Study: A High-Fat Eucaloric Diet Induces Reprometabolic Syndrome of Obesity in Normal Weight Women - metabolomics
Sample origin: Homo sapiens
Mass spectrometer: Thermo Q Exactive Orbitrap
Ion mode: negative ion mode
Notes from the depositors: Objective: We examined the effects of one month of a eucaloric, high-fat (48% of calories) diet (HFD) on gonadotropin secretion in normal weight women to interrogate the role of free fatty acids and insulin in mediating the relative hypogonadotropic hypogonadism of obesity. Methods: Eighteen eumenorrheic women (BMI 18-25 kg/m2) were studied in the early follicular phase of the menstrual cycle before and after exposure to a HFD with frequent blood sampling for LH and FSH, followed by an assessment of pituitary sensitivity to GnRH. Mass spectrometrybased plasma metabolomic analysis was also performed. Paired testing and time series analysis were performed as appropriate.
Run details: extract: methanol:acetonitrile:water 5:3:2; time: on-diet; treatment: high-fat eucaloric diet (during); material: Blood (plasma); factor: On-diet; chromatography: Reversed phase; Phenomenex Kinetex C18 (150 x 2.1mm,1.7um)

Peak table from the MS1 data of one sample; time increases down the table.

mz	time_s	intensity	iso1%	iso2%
138.889	238	2.5e4	-	-
93.000	238	2.1e4	-	-
129.003	238	2.0e4	-	-
160.938	238	2.7e5	-	-
243.909	238	2.4e5	-	-
161.913	238	1.6e5	-	-
149.936	238	6.4e4	-	-
199.919	238	5.9e4	-	-
122.974	238	5.2e4	-	-
292.891	238	4.9e4	-	-
213.898	238	4.1e4	-	-
238.913	238	3.8e4	-	-
199.883	238	3.3e4	-	-
118.943	238	2.5e4	-	-
235.920	238	2.2e4	-	-
260.902	238	2.1e4	-	-
108.038	239	2.6e4	-	-
130.050	239	2.1e4	-	-
149.071	239	2.2e4	-	-
83.032	240	4.3e4	-	-
242.930	240	3.2e4	-	-
111.007	240	2.9e4	-	-
172.070	240	2.6e4	-	-
241.933	240	2.3e4	-	-
221.963	240	2.0e4	-	-
102.932	240	2.9e4	-	-
112.003	240	2.2e4	-	-
164.065	240	2.2e4	-	-
190.949	240	1.8e4	-	-
132.029	241	1.1e5	-	-
106.043	241	3.9e4	-	-
188.949	241	2.7e4	-	-
148.918	241	2.6e4	-	-
159.978	241	2.6e4	-	-
161.936	241	2.6e4	-	-
196.885	241	2.0e5	-	-
98.954	241	8.2e4	-	-
316.890	241	7.5e4	-	-
191.947	241	3.0e4	-	-
90.932	241	2.0e4	-	-
178.949	242	2.1e4	-	-
116.923	243	1.6e5	-	-
132.899	243	1.1e5	-	-
203.067	243	4.0e4	-	-
229.084	243	3.1e4	-	-
293.837	243	2.5e4	-	-
154.974	243	2.3e4	-	-
115.075	243	2.9e5	-	-
214.859	243	2.0e5	-	-
200.858	243	1.6e5	-	-
218.852	243	1.2e5	-	-
197.903	243	9.7e4	-	-
137.891	243	8.1e4	-	-
290.895	243	5.4e4	-	-
115.006	243	4.5e4	-	-
307.908	243	4.4e4	-	-
258.923	243	3.7e4	-	-
293.892	243	3.7e4	-	-
197.885	243	3.5e4	-	-
206.961	243	3.0e4	-	-
218.104	243	2.7e4	-	-
158.949	243	2.5e4	-	-
199.170	243	2.3e4	-	-
239.105	243	2.1e4	-	-
274.884	244	9.1e4	-	-
256.927	244	8.3e4	-	-
201.858	244	3.4e4	-	-
234.820	244	3.3e4	-	-
341.796	244	3.0e4	-	-
170.046	244	2.9e4	-	-
215.914	244	2.8e4	-	-
217.854	244	4.1e5	-	-
316.779	244	1.4e5	35	-
103.039	244	7.2e4	-	-
242.911	244	3.9e4	-	-
272.938	244	3.5e4	-	-
276.879	244	3.4e4	-	-
133.922	244	2.8e4	-	-
292.837	245	1.3e5	-	-
78.958	245	1.3e5	-	-
196.894	245	9.1e4	-	-
117.066	245	6.4e4	-	-
199.850	245	4.8e4	-	-
117.931	245	3.5e4	-	-
204.928	245	3.4e4	-	-
150.889	245	3.1e4	-	-
131.016	245	2.7e4	-	-
229.930	245	2.6e4	-	-
111.038	245	2.1e4	-	-
157.005	245	3.4e4	-	-
164.065	245	3.4e4	-	-
143.915	245	2.8e4	-	-
195.088	245	2.7e4	-	-
314.785	245	2.5e4	-	-
145.923	245	2.4e4	-	-
175.062	245	2.1e5	-	-
129.045	245	3.9e4	-	-
299.776	245	3.1e4	-	-
149.071	245	3.0e4	-	-
113.059	245	2.1e4	-	-
135.894	246	2.3e5	-	-
288.899	246	8.2e4	-	-
215.093	246	3.4e4	-	-
99.055	246	2.5e4	-	-
174.946	246	3.5e5	-	-
338.795	246	1.3e5	-	-
337.797	246	1.2e5	-	-
334.798	246	9.8e4	-	-
176.057	246	4.4e4	-	-
199.062	246	4.0e4	-	-
145.040	246	3.4e4	-	-
297.829	246	2.9e4	-	-
204.077	246	2.9e4	-	-
230.068	246	2.5e4	-	-
340.796	246	1.8e5	-	-
131.060	246	2.9e4	-	-
77.013	246	2.8e4	-	-
229.930	247	3.2e4	-	-
106.043	247	3.0e4	-	-
215.914	247	2.2e4	-	-
88.987	248	1.8e5	-	-
285.990	248	1.4e5	-	-
187.062	248	1.3e5	-	-
168.077	248	6.1e4	-	-
132.019	248	5.4e4	-	-
137.054	248	5.0e4	-	-
200.057	248	4.3e4	-	-
213.078	248	3.6e4	-	-
188.082	248	2.3e4	-	-
137.966	248	2.0e4	-	-
209.068	248	2.6e4	-	-
183.077	248	2.5e4	-	-
372.809	248	2.5e4	-	-
152.915	248	2.3e4	-	-
210.900	248	2.3e4	-	-
116.924	249	1.4e5	-	-
210.921	249	9.0e4	-	-
339.796	249	8.5e4	-	-
270.943	249	7.7e4	-	-
342.799	249	6.7e4	-	-
192.077	249	6.4e4	-	-
336.796	249	6.3e4	-	-
168.910	249	3.9e4	-	-
212.917	249	3.8e4	-	-
246.888	249	3.5e4	-	-
224.938	249	2.4e4	-	-
108.044	250	5.3e4	-	-
246.100	250	2.4e4	-	-
161.893	251	3.5e5	-	-
240.871	251	3.1e5	-	-
158.892	251	3.2e5	-	-
123.038	251	4.0e4	-	-
212.937	251	3.3e4	-	-
135.038	251	3.2e4	-	-
201.904	251	3.0e4	-	-
235.083	251	2.3e4	-	-
66.008	251	6.6e4	-	-
147.030	251	6.1e4	-	-
85.039	251	5.9e4	-	-
108.027	251	4.0e4	-	-
286.998	251	3.2e4	-	-
188.046	251	2.7e4	-	-
195.052	251	2.7e4	-	-
156.077	251	2.6e4	-	-
188.082	251	2.5e4	-	-
101.932	251	2.1e4	-	-
169.061	252	1.3e5	-	-
135.019	252	1.2e5	-	-
193.072	252	1.2e5	-	-
137.046	252	1.1e5	-	-
194.981	252	9.6e4	-	-
180.077	252	7.6e4	-	-
176.046	252	7.2e4	-	-
147.055	252	5.9e4	-	-
190.062	252	5.8e4	-	-
188.057	252	5.7e4	-	-
203.057	252	4.9e4	-	-
142.061	252	4.9e4	-	-
194.057	252	4.8e4	-	-
159.030	252	4.6e4	-	-
181.072	252	4.3e4	-	-
218.068	252	4.1e4	-	-
208.072	252	3.9e4	-	-
96.044	252	3.8e4	-	-
123.030	252	3.5e4	-	-
92.013	252	3.2e4	-	-
189.041	252	3.1e4	-	-
148.062	252	2.9e4	-	-
272.939	252	2.7e4	-	-
146.046	252	2.7e4	-	-
144.019	252	2.6e4	-	-
197.067	252	2.5e4	-	-
262.819	252	2.5e4	-	-
99.027	252	2.3e4	-	-
170.978	252	2.3e4	-	-
192.088	252	2.3e4	-	-
125.034	253	4.4e5	6	-
121.039	253	4.1e5	-	-
164.895	253	3.7e5	-	-
140.045	253	2.7e5	-	-
